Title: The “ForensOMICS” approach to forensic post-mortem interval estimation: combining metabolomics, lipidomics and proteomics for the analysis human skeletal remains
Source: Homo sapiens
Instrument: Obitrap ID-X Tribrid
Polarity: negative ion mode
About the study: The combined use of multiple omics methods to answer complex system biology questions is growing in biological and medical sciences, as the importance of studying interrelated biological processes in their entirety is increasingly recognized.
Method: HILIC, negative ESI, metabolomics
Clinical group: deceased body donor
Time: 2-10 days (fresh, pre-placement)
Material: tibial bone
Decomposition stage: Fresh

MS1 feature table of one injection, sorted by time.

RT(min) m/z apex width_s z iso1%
1.69 355.247 5.2e4 5 - -
1.69 371.155 5.1e4 8 - -
1.69 357.205 4.9e4 8 - -
1.69 544.272 4.9e4 3 - -
1.69 803.067 4.9e4 5 - -
1.69 415.181 4.9e4 8 - -
1.69 489.266 4.8e4 8 - -
1.69 466.190 4.7e4 5 - -
1.69 388.183 4.2e4 8 - -
1.69 451.195 4.1e4 12 - -
1.69 683.371 4.0e4 6 - -
1.69 383.155 3.9e4 7 - -
1.69 651.344 3.8e4 11 - -
1.70 390.161 1.6e5 4 - -
1.70 522.982 1.0e5 4 - -
1.70 428.213 9.8e4 10 - -
1.70 401.238 8.4e4 9 - -
1.70 462.210 8.4e4 4 1 49
1.70 646.947 8.3e4 4 - -
1.70 459.183 7.8e4 4 - -
1.70 499.250 6.5e4 9 - -
1.70 353.145 5.6e4 10 - -
1.70 586.281 5.5e4 2 - -
1.70 654.344 5.5e4 4 - -
1.70 376.146 5.4e4 3 - -
1.70 374.219 5.3e4 2 - -
1.70 424.181 4.9e4 5 - -
1.70 364.147 4.5e4 6 - -
1.70 433.167 4.4e4 4 - -
1.70 361.150 3.8e4 7 - -
1.70 405.211 3.8e4 8 - -
1.70 543.239 3.1e4 4 - -
1.70 366.177 3.1e4 5 - -
1.70 377.157 3.0e4 4 - -
1.71 392.974 9.2e4 5 - -
1.71 525.265 9.0e4 8 - -
1.71 461.199 8.6e4 3 - -
1.71 456.207 8.1e4 4 - -
1.71 529.262 7.0e4 7 - -
1.71 381.263 5.9e4 6 - -
